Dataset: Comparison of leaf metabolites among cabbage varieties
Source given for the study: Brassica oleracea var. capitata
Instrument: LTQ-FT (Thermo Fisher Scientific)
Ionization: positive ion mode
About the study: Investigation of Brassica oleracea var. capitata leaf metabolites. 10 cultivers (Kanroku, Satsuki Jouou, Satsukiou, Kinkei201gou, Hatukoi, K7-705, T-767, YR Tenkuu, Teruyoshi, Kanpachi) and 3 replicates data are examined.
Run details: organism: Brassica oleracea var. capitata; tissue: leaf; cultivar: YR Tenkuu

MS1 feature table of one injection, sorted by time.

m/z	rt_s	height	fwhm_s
1107.706	3004	7.5e3	9
1495.742	3006	1.9e4	177
1040.482	3006	1.8e4	31
1139.584	3006	1.3e4	20
1127.692	3006	1.2e4	25
311.994	3006	1.2e4	33
769.450	3006	1.0e4	36
1118.795	3006	7.1e3	43
540.592	3006	6.9e3	20
539.631	3008	1.7e4	14
764.567	3008	1.4e4	34
1124.521	3008	1.1e4	12
1139.731	3008	8.1e3	25
308.000	3010	4.0e4	59
1184.668	3010	3.8e4	34
235.165	3010	2.1e4	49
608.268	3010	1.4e4	29
539.617	3010	1.4e4	14
747.469	3010	1.3e4	45
781.539	3010	1.3e4	31
1142.660	3011	1.9e4	47
1085.693	3011	1.4e4	20
223.563	3011	8.5e3	22
785.444	3011	6.9e3	20
497.111	3011	6.8e3	16
1220.784	3013	1.0e4	31
512.416	3015	2.6e4	11
810.454	3015	7.0e3	22
379.047	3017	8.4e3	33
1272.731	3019	1.8e4	33
644.591	3021	1.1e4	16
469.353	3024	2.6e4	47
1118.649	3024	1.8e4	141
1102.616	3024	1.3e4	33
754.545	3026	2.8e4	35
468.389	3026	2.6e4	11
1271.727	3026	2.3e4	109
309.997	3028	3.1e4	19
1273.733	3028	1.4e4	24
381.041	3028	5.1e3	20
1176.194	3030	2.5e4	37
726.344	3030	2.1e4	29
376.021	3030	1.8e4	22
1083.621	3030	1.2e4	33
1368.380	3030	1.0e4	11
755.548	3032	1.3e4	31
1465.123	3034	4.5e4	22
366.272	3034	3.7e4	24
732.501	3034	2.5e4	31
497.111	3034	9.1e3	22
1176.696	3035	3.5e4	33
1119.654	3035	1.6e4	82
424.363	3035	1.5e4	11
311.994	3035	1.1e4	11
308.000	3037	4.3e4	59
781.558	3037	2.2e4	67
570.509	3037	1.7e4	26
378.018	3037	1.4e4	26
1101.633	3037	1.3e4	40
1044.846	3037	1.3e4	15
376.051	3037	6.7e3	30
1340.836	3039	4.0e4	31
235.173	3039	1.6e4	33
1121.733	3039	1.5e4	69
622.505	3039	1.4e4	38
732.488	3039	9.9e3	31
1464.122	3041	4.4e4	28
1065.638	3041	3.6e4	180
1177.197	3041	2.7e4	39
1133.743	3041	1.5e4	55
1119.768	3041	1.1e4	33
734.532	3041	1.1e4	31
1083.688	3043	4.0e4	153
733.504	3043	1.4e4	26
770.518	3043	1.0e4	33
644.591	3045	1.3e4	11
537.150	3045	7.3e3	13
380.066	3045	6.8e3	20
810.956	3046	6.2e3	16
638.499	3048	1.9e4	37
223.557	3048	1.3e4	44
1201.768	3048	1.1e4	20
1124.796	3048	9.2e3	31
780.554	3050	4.0e4	78
811.440	3050	7.2e3	13
376.021	3052	2.3e4	14
818.414	3052	1.4e4	31
608.267	3052	1.3e4	25
1287.174	3054	1.6e4	14
610.268	3054	1.2e4	18
758.570	3054	1.1e4	14
1140.587	3054	7.9e3	29
309.997	3055	3.2e4	16
1219.779	3055	2.2e4	11
810.342	3055	6.3e3	11
930.616	3057	2.2e4	24
1140.700	3057	1.0e4	20
925.271	3057	8.6e3	11
728.385	3057	5.6e3	14
307.993	3057	4.8e3	18
430.371	3059	2.4e4	36
235.165	3059	2.3e4	36
382.037	3059	1.0e4	58
609.314	3059	6.6e3	13
470.357	3061	1.7e4	27
280.263	3061	1.4e4	11
327.271	3061	7.8e3	13
589.483	3063	2.7e4	27
736.493	3063	1.2e4	22
382.029	3064	4.0e4	109
768.525	3064	1.6e4	22
738.479	3064	1.5e4	13
1118.794	3064	9.6e3	45
866.461	3064	9.0e3	13
1100.714	3066	2.9e4	126
773.518	3066	2.4e4	22
1359.810	3066	2.0e4	23
1043.656	3066	1.6e4	49
269.814	3066	1.3e4	13
810.436	3068	1.4e4	40
336.325	3070	2.8e4	11
768.547	3070	1.8e4	14
702.536	3070	1.5e4	11
751.536	3070	1.5e4	18
554.514	3070	1.3e4	27
1101.611	3070	1.3e4	64
1200.766	3070	1.3e4	36
946.646	3070	1.2e4	54
1101.767	3070	1.0e4	98
629.202	3070	6.8e3	9
377.037	3072	2.0e4	9
495.114	3073	3.5e4	184
609.270	3073	3.3e4	34
1286.170	3073	1.5e4	16
769.528	3073	1.3e4	9
1294.363	3073	1.3e4	13
1017.498	3073	1.2e4	11
925.273	3073	1.2e4	11
667.608	3073	8.6e3	18
336.326	3075	3.9e4	11
727.336	3075	1.5e4	11
818.915	3075	1.4e4	29
309.997	3077	3.7e4	18
1371.383	3077	1.3e4	9
223.556	3077	1.2e4	23
1297.366	3077	1.1e4	18
497.111	3079	1.1e4	30
308.000	3081	4.3e4	36
235.186	3081	1.1e4	13
381.027	3081	7.8e3	36
658.510	3082	1.8e4	31
380.015	3082	6.6e3	16
1140.700	3084	7.0e3	9
1271.727	3086	1.4e4	14
1085.695	3086	1.0e4	14
554.514	3086	9.5e3	21
1464.122	3088	4.4e4	27
1132.739	3088	2.6e4	18
1466.127	3088	2.1e4	27
1118.652	3088	1.9e4	94
1177.697	3088	1.8e4	36
1139.573	3088	1.7e4	120
378.018	3088	1.3e4	7
555.175	3088	1.1e4	25
537.149	3088	1.1e4	25
1340.837	3090	4.4e4	38
754.545	3090	3.5e4	47
469.353	3090	2.5e4	118
1123.506	3090	1.1e4	23
1044.850	3090	1.0e4	7
727.348	3090	9.8e3	43
732.593	3091	3.9e4	27
1176.195	3091	2.4e4	43
376.022	3091	2.3e4	27
732.488	3091	1.0e4	23
925.275	3091	8.7e3	14
702.214	3093	4.4e4	240
732.501	3093	3.4e4	13
366.272	3093	2.9e4	27
614.483	3093	1.9e4	14
1122.645	3093	1.6e4	39
1465.125	3095	4.0e4	25
629.193	3095	2.1e4	41
1140.578	3095	1.7e4	153
1060.681	3095	1.3e4	23
612.289	3095	1.0e4	20
1102.637	3095	9.5e3	7
924.271	3097	1.5e4	37
1107.596	3097	9.0e3	16
726.344	3099	2.6e4	49
1066.642	3099	2.3e4	27
379.029	3099	1.2e4	119
380.046	3099	8.1e3	9
309.997	3100	4.0e4	14
818.412	3100	1.4e4	20
382.036	3100	6.7e3	18
382.029	3102	3.9e4	20
1342.844	3102	1.4e4	20
642.209	3102	6.7e3	11
1177.197	3104	3.5e4	36
